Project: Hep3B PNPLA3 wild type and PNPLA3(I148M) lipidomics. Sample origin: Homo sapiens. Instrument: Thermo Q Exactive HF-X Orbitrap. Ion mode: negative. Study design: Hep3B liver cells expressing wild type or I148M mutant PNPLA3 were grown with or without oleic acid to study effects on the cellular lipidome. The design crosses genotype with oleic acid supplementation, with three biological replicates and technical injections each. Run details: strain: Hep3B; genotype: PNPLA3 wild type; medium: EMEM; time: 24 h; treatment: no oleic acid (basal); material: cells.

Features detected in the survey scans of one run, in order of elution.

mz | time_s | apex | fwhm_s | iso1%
585.5346 | 1490 | 3.6e4 | 62 | -
1029.8726 | 1491 | 9.3e4 | 194 | -
778.6376 | 1491 | 5.8e4 | 98 | -
1096.8564 | 1492 | 9.4e4 | 97 | -
770.5743 | 1492 | 7.6e4 | 97 | -
743.6329 | 1492 | 5.0e4 | 120 | -
685.5058 | 1493 | 6.2e4 | 56 | -
781.6079 | 1493 | 6.0e4 | 101 | -
795.5877 | 1493 | 5.4e4 | 121 | -
537.9010 | 1493 | 3.8e4 | 6 | -
793.6292 | 1494 | 3.2e5 | 98 | -
777.6341 | 1494 | 1.2e5 | 96 | -
696.6581 | 1494 | 5.5e4 | 31 | -
249.0330 | 1494 | 5.0e4 | 24 | -
1030.8745 | 1494 | 3.7e4 | 17 | -
735.5818 | 1495 | 3.1e5 | 185 | -
716.6166 | 1495 | 6.0e4 | 20 | -
1080.8625 | 1495 | 4.4e4 | 12 | -
763.6042 | 1496 | 1.5e5 | 98 | -
248.8904 | 1496 | 4.2e4 | 22 | -
840.6213 | 1497 | 6.6e4 | 59 | -
795.6346 | 1497 | 4.8e4 | 10 | -
843.5926 | 1500 | 2.4e5 | 97 | 72
229.0898 | 1500 | 3.8e4 | 8 | -
203.9405 | 1501 | 1.0e5 | 5 | -
390.8703 | 1501 | 5.8e4 | 9 | -
1142.8447 | 1501 | 4.4e4 | 10 | -
640.9115 | 1501 | 4.3e4 | 48 | -
656.8853 | 1502 | 3.0e5 | 5 | -
233.9302 | 1502 | 2.5e5 | 6 | -
204.9399 | 1502 | 2.4e5 | 6 | -
234.9291 | 1502 | 2.3e5 | 5 | -
724.8728 | 1502 | 2.1e5 | 4 | -
230.9313 | 1502 | 1.9e5 | 6 | -
238.9318 | 1502 | 1.7e5 | 8 | -
202.9391 | 1502 | 1.5e5 | 6 | -
792.8604 | 1502 | 1.4e5 | 4 | -
221.8784 | 1502 | 1.3e5 | 14 | -
232.9300 | 1502 | 1.3e5 | 15 | -
218.8775 | 1502 | 1.2e5 | 16 | -
206.9420 | 1502 | 9.2e4 | 5 | -
860.8474 | 1502 | 6.2e4 | 4 | -
572.9243 | 1502 | 5.9e4 | 21 | -
216.9806 | 1502 | 5.9e4 | 9 | -
854.8300 | 1502 | 4.6e4 | 5 | -
201.9403 | 1502 | 4.1e4 | 6 | -
770.8667 | 1502 | 4.0e4 | 5 | -
468.8964 | 1503 | 3.1e5 | 4 | -
446.9054 | 1503 | 3.1e5 | 5 | -
536.8840 | 1503 | 2.6e5 | 4 | -
430.9281 | 1503 | 2.6e5 | 5 | 15
604.8716 | 1503 | 2.5e5 | 4 | -
514.8926 | 1503 | 2.4e5 | 5 | -
582.8800 | 1503 | 1.8e5 | 5 | 11
498.9158 | 1503 | 1.7e5 | 5 | 20
367.9064 | 1503 | 1.7e5 | 8 | 20
650.8670 | 1503 | 1.4e5 | 5 | 17
672.8595 | 1503 | 1.3e5 | 5 | -
566.9031 | 1503 | 1.1e5 | 5 | 30
740.8470 | 1503 | 1.0e5 | 5 | -
634.8911 | 1503 | 8.9e4 | 5 | -
435.8939 | 1503 | 8.7e4 | 7 | -
718.8547 | 1503 | 8.1e4 | 5 | -
808.8336 | 1503 | 7.4e4 | 5 | -
702.8787 | 1503 | 7.2e4 | 5 | -
530.8668 | 1503 | 6.7e4 | 5 | -
786.8415 | 1503 | 6.4e4 | 4 | -
274.0878 | 1503 | 5.6e4 | 9 | -
552.8587 | 1503 | 5.3e4 | 4 | -
620.8457 | 1503 | 4.8e4 | 4 | -
506.9817 | 1503 | 4.6e4 | 5 | -
472.9162 | 1503 | 4.6e4 | 5 | -
229.9369 | 1503 | 4.4e4 | 9 | -
802.8184 | 1503 | 4.1e4 | 5 | -
484.8708 | 1503 | 4.1e4 | 5 | -
734.8306 | 1503 | 4.0e4 | 4 | -
254.9167 | 1503 | 3.8e4 | 4 | -
876.8206 | 1503 | 3.8e4 | 4 | -
556.8796 | 1503 | 3.7e4 | 6 | -
756.8210 | 1503 | 3.6e4 | 4 | -
288.1398 | 1504 | 1.2e5 | 9 | 21
394.8918 | 1504 | 9.8e4 | 5 | -
462.8796 | 1504 | 7.6e4 | 5 | -
336.9414 | 1504 | 7.4e4 | 5 | -
396.8908 | 1504 | 7.4e4 | 5 | -
328.9033 | 1504 | 7.1e4 | 5 | -
303.9134 | 1504 | 7.0e4 | 7 | -
404.9290 | 1504 | 6.9e4 | 5 | -
326.9046 | 1504 | 6.9e4 | 5 | -
371.9010 | 1504 | 6.6e4 | 7 | -
598.8545 | 1504 | 6.2e4 | 5 | -
439.8882 | 1504 | 5.9e4 | 5 | -
268.9542 | 1504 | 5.8e4 | 5 | -
348.8957 | 1504 | 5.0e4 | 5 | -
666.8410 | 1504 | 5.0e4 | 5 | -
258.9173 | 1504 | 4.6e4 | 5 | -
560.8856 | 1504 | 4.5e4 | 6 | -
540.9042 | 1504 | 4.0e4 | 5 | -
280.9083 | 1504 | 3.9e4 | 3 | -
608.8919 | 1504 | 3.7e4 | 5 | -
628.8736 | 1504 | 3.6e4 | 6 | -
624.8670 | 1504 | 3.6e4 | 7 | -
288.9365 | 1504 | 2.8e5 | 9 | 12
362.8755 | 1504 | 1.2e5 | 7 | 21
272.9590 | 1504 | 1.1e5 | 6 | -
356.9239 | 1504 | 1.1e5 | 6 | 14
260.9161 | 1504 | 8.8e4 | 5 | -
424.9112 | 1504 | 8.7e4 | 5 | 31
492.8983 | 1504 | 7.0e4 | 5 | -
257.9188 | 1504 | 4.6e4 | 6 | -
508.8758 | 1504 | 4.5e4 | 13 | -
408.9334 | 1504 | 4.2e4 | 5 | -
273.9602 | 1504 | 4.1e4 | 4 | -
340.9461 | 1504 | 3.9e4 | 5 | -
274.9566 | 1504 | 3.8e4 | 5 | -
262.9118 | 1504 | 3.7e4 | 5 | -
260.0356 | 1504 | 3.7e4 | 19 | -
330.8990 | 1504 | 3.6e4 | 5 | -
203.9284 | 1505 | 3.7e4 | 17 | -
216.8792 | 1508 | 1.7e5 | 15 | -
440.8886 | 1508 | 6.0e4 | 31 | 12
220.8771 | 1509 | 2.5e5 | 15 | -
219.8783 | 1509 | 2.1e5 | 16 | -
224.8799 | 1509 | 1.4e5 | 15 | -
352.8537 | 1509 | 6.9e4 | 5 | -
225.8970 | 1509 | 6.0e4 | 4 | -
673.4812 | 1509 | 5.1e4 | 26 | 34
348.8591 | 1509 | 4.5e4 | 6 | -
647.4660 | 1509 | 3.8e4 | 23 | 45
372.9014 | 1510 | 1.1e5 | 20 | 9
217.1120 | 1510 | 6.0e4 | 16 | -
203.0597 | 1511 | 1.9e5 | 19 | 10
804.5762 | 1511 | 9.9e4 | 18 | 50
256.8739 | 1511 | 5.9e4 | 8 | -
212.8948 | 1511 | 4.6e4 | 28 | -
258.8715 | 1511 | 4.4e4 | 9 | -
308.9067 | 1511 | 3.9e4 | 16 | -
214.8789 | 1512 | 9.0e4 | 14 | -
322.8866 | 1512 | 7.1e4 | 16 | -
776.5453 | 1512 | 6.1e4 | 12 | 46
236.7587 | 1512 | 4.9e4 | 12 | -
235.0847 | 1512 | 3.9e4 | 17 | -
232.7636 | 1513 | 1.6e5 | 13 | -
234.7612 | 1513 | 1.1e5 | 13 | -
230.7660 | 1513 | 9.4e4 | 12 | -
434.8717 | 1513 | 6.9e4 | 15 | -
242.4978 | 1513 | 4.3e4 | 68 | -
502.8594 | 1514 | 4.8e4 | 18 | -
230.9556 | 1516 | 4.2e4 | 23 | -
570.8467 | 1519 | 4.5e4 | 24 | -
299.9189 | 1520 | 6.9e4 | 4 | -
486.0030 | 1520 | 5.0e4 | 69 | -
242.9943 | 1523 | 7.9e4 | 81 | 20
256.9550 | 1523 | 4.8e4 | 29 | -
231.9314 | 1660 | 3.3e5 | 4 | -
390.8705 | 1660 | 4.6e4 | 4 | -
299.9189 | 1660 | 3.7e4 | 5 | -
